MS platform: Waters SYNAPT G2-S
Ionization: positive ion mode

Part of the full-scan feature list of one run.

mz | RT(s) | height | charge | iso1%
255.2319 | 1121 | 5.2e2 | - | -
644.4930 | 1121 | 5.0e2 | - | -
482.4051 | 1121 | 4.6e2 | - | -
745.5440 | 1121 | 4.5e2 | - | -
659.4792 | 1121 | 4.0e2 | - | -
184.1810 | 1124 | 1.5e3 | - | -
817.6721 | 1124 | 1.2e3 | - | -
227.2006 | 1124 | 1.0e3 | - | -
212.1645 | 1124 | 8.4e2 | - | -
193.1454 | 1124 | 7.9e2 | - | -
427.3902 | 1124 | 7.7e2 | - | -
615.1762 | 1124 | 6.6e2 | - | -
759.5661 | 1124 | 4.9e2 | - | -
149.0456 | 1124 | 4.2e2 | - | -
705.1282 | 1129 | 2.0e3 | - | -
296.2941 | 1129 | 1.8e3 | - | -
309.1871 | 1129 | 9.6e2 | - | -
207.1857 | 1129 | 7.4e2 | - | -
292.1903 | 1129 | 6.9e2 | - | -
362.3680 | 1129 | 6.3e2 | - | -
793.6800 | 1129 | 5.1e2 | - | -
236.2008 | 1129 | 4.6e2 | - | -
281.1883 | 1129 | 4.4e2 | - | -
218.1084 | 1129 | 4.4e2 | - | -
409.2819 | 1132 | 9.9e2 | - | -
269.2661 | 1132 | 8.1e2 | - | -
803.6518 | 1132 | 7.6e2 | - | -
399.3573 | 1132 | 7.1e2 | - | -
388.2531 | 1132 | 6.8e2 | - | -
251.0474 | 1132 | 6.1e2 | - | -
792.6586 | 1132 | 4.5e2 | - | -
763.5515 | 1132 | 3.7e2 | - | -
613.1808 | 1137 | 5.2e3 | 1 | 36
689.2002 | 1137 | 1.6e3 | - | -
170.1654 | 1137 | 1.5e3 | - | -
746.5593 | 1137 | 5.8e2 | - | -
308.2319 | 1137 | 5.4e2 | - | -
240.2074 | 1137 | 5.3e2 | - | -
170.1179 | 1137 | 4.9e2 | - | -
355.2154 | 1137 | 4.4e2 | - | -
731.1306 | 1137 | 4.2e2 | - | -
327.0778 | 1141 | 7.8e2 | - | -
311.2681 | 1141 | 6.8e2 | - | -
590.4248 | 1141 | 6.3e2 | - | -
237.0774 | 1141 | 6.2e2 | - | -
570.4558 | 1141 | 5.5e2 | - | -
305.1848 | 1141 | 5.3e2 | - | -
575.5013 | 1141 | 5.0e2 | - | -
324.2012 | 1141 | 5.0e2 | - | -
153.1388 | 1146 | 1.2e3 | - | -
210.1579 | 1146 | 1.1e3 | - | -
786.5984 | 1146 | 1.1e3 | - | -
371.3261 | 1146 | 9.7e2 | - | -
732.5412 | 1146 | 9.2e2 | - | -
407.3354 | 1146 | 9.0e2 | - | -
328.2086 | 1146 | 7.7e2 | - | -
537.4871 | 1146 | 6.9e2 | - | -
693.1707 | 1146 | 5.8e2 | - | -
516.5404 | 1146 | 5.8e2 | - | -
784.4867 | 1146 | 5.0e2 | - | -
830.6696 | 1146 | 3.8e2 | - | -
152.1075 | 1149 | 1.3e3 | - | -
234.1863 | 1149 | 1.1e3 | - | -
476.2998 | 1149 | 7.7e2 | - | -
182.1733 | 1149 | 7.3e2 | - | -
166.1341 | 1149 | 7.1e2 | - | -
207.1491 | 1149 | 6.1e2 | - | -
264.1966 | 1149 | 5.1e2 | - | -
185.1650 | 1149 | 4.7e2 | - | -
707.1291 | 1153 | 1.5e3 | 1 | 49
227.1827 | 1153 | 1.5e3 | - | -
820.7352 | 1153 | 7.5e2 | - | -
822.7529 | 1153 | 7.2e2 | - | -
523.5997 | 1153 | 5.8e2 | - | -
457.2697 | 1153 | 5.7e2 | - | -
262.1794 | 1153 | 5.5e2 | - | -
567.3287 | 1153 | 5.3e2 | - | -
846.7062 | 1153 | 5.3e2 | - | -
251.0447 | 1153 | 4.8e2 | - | -
490.0524 | 1153 | 4.7e2 | - | -
139.1232 | 1158 | 1.4e3 | - | -
780.1392 | 1158 | 9.8e2 | - | -
323.2000 | 1158 | 6.8e2 | - | -
284.2935 | 1158 | 5.7e2 | - | -
244.7868 | 1158 | 5.7e2 | - | -
749.5246 | 1158 | 5.6e2 | - | -
752.6372 | 1158 | 5.3e2 | - | -
401.2641 | 1158 | 5.2e2 | - | -
810.7425 | 1158 | 5.2e2 | - | -
374.3457 | 1158 | 5.1e2 | - | -
716.5509 | 1158 | 4.8e2 | - | -
632.1098 | 1158 | 4.8e2 | - | -
546.3982 | 1158 | 4.5e2 | - | -
343.2949 | 1161 | 1.7e3 | - | -
427.3881 | 1161 | 8.4e2 | - | -
239.1482 | 1161 | 7.5e2 | - | -
839.6297 | 1161 | 5.1e2 | - | -
165.1388 | 1161 | 4.4e2 | - | -
359.2386 | 1161 | 3.7e2 | - | -
322.2124 | 1166 | 1.4e3 | - | -
271.1530 | 1166 | 5.9e2 | - | -
402.3619 | 1166 | 5.9e2 | - | -
818.6750 | 1166 | 5.5e2 | - | -
801.6322 | 1166 | 5.0e2 | - | -
783.1446 | 1166 | 3.9e2 | - | -
325.3286 | 1170 | 8.0e2 | - | -
841.6569 | 1170 | 7.2e2 | - | -
658.5060 | 1170 | 5.3e2 | - | -
281.0990 | 1170 | 5.2e2 | - | -
832.6878 | 1170 | 5.2e2 | - | -
153.0914 | 1170 | 4.8e2 | - | -
711.2103 | 1170 | 4.1e2 | - | -
181.1577 | 1170 | 4.0e2 | - | -
250.1914 | 1175 | 9.2e2 | - | -
325.2120 | 1175 | 8.4e2 | - | -
413.2671 | 1175 | 7.9e2 | - | -
459.2778 | 1175 | 7.8e2 | - | -
503.3032 | 1175 | 6.4e2 | - | -
285.2907 | 1175 | 5.8e2 | - | -
848.7715 | 1175 | 5.7e2 | - | -
230.1518 | 1175 | 5.2e2 | - | -
633.1095 | 1175 | 5.0e2 | - | -
820.7417 | 1175 | 4.7e2 | - | -
815.6329 | 1175 | 4.5e2 | - | -
355.2210 | 1175 | 4.2e2 | - | -
760.5697 | 1175 | 4.0e2 | - | -
380.2943 | 1178 | 9.4e2 | - | -
608.3878 | 1178 | 8.7e2 | - | -
212.2007 | 1178 | 6.8e2 | - | -
740.4606 | 1178 | 5.3e2 | - | -
137.0460 | 1178 | 4.9e2 | - | -
702.4053 | 1178 | 4.5e2 | - | -
710.2060 | 1182 | 9.5e2 | - | -
336.6898 | 1182 | 7.1e2 | - | -
335.1252 | 1182 | 6.5e2 | - | -
237.0803 | 1182 | 5.7e2 | - | -
810.7545 | 1182 | 5.3e2 | - | -
500.1568 | 1182 | 5.3e2 | - | -
685.4360 | 1182 | 5.2e2 | - | -
631.1116 | 1187 | 9.8e2 | - | -
225.1963 | 1187 | 8.6e2 | - | -
237.1619 | 1187 | 6.7e2 | - | -
138.0927 | 1187 | 6.7e2 | - | -
252.2066 | 1187 | 6.7e2 | - | -
838.2340 | 1187 | 4.6e2 | - | -
149.0605 | 1187 | 4.6e2 | - | -
153.1025 | 1187 | 3.9e2 | - | -
644.4873 | 1187 | 3.5e2 | - | -
305.1567 | 1190 | 1.6e3 | - | -
600.4640 | 1190 | 8.7e2 | - | -
556.4401 | 1190 | 7.2e2 | - | -
693.1794 | 1190 | 6.8e2 | - | -
304.7435 | 1190 | 6.1e2 | - | -
110.0719 | 1190 | 5.7e2 | - | -
669.6180 | 1190 | 5.6e2 | - | -
479.2762 | 1190 | 5.3e2 | - | -
136.0617 | 1190 | 5.2e2 | - | -
403.3594 | 1190 | 4.3e2 | - | -
198.1605 | 1190 | 4.3e2 | - | -
154.1229 | 1190 | 4.2e2 | - | -
340.3939 | 1190 | 3.4e2 | - | -
706.1364 | 1195 | 1.2e3 | - | -
483.1779 | 1195 | 7.4e2 | - | -
605.4001 | 1195 | 5.6e2 | - | -
489.3139 | 1198 | 7.6e2 | - | -
763.2064 | 1198 | 7.5e2 | - | -
454.6045 | 1198 | 6.7e2 | - | -
678.4718 | 1198 | 5.0e2 | - | -
329.1931 | 1198 | 4.6e2 | - | -
509.3582 | 1198 | 4.3e2 | - | -
207.1490 | 1198 | 4.2e2 | - | -
644.4519 | 1198 | 3.8e2 | - | -
665.4182 | 1203 | 6.9e2 | - | -
363.3083 | 1203 | 6.1e2 | - | -
717.3734 | 1203 | 6.0e2 | - | -
417.0300 | 1203 | 5.2e2 | - | -
570.5962 | 1203 | 4.6e2 | - | -
264.1957 | 1203 | 3.6e2 | - | -
297.2978 | 1203 | 3.5e2 | - | -
320.7161 | 1207 | 1.3e3 | - | -
262.7577 | 1207 | 8.0e2 | - | -
230.1508 | 1207 | 5.7e2 | - | -
584.4702 | 1207 | 5.1e2 | - | -
338.6877 | 1207 | 4.9e2 | - | -
758.5608 | 1207 | 4.3e2 | - | -
649.4255 | 1207 | 4.2e2 | - | -
832.6830 | 1207 | 3.9e2 | - | -
459.3065 | 1207 | 3.4e2 | - | -
227.1850 | 1210 | 1.0e3 | - | -
376.3560 | 1210 | 9.6e2 | - | -
313.3208 | 1210 | 8.9e2 | - | -
689.1890 | 1210 | 8.6e2 | - | -
213.8475 | 1210 | 5.7e2 | - | -
483.3669 | 1210 | 4.0e2 | - | -
224.1641 | 1210 | 3.9e2 | - | -
252.1967 | 1210 | 3.8e2 | - | -
437.2045 | 1210 | 3.4e2 | - | -
577.3683 | 1215 | 8.4e2 | - | -
664.4446 | 1215 | 8.3e2 | - | -
193.0351 | 1215 | 5.6e2 | - | -
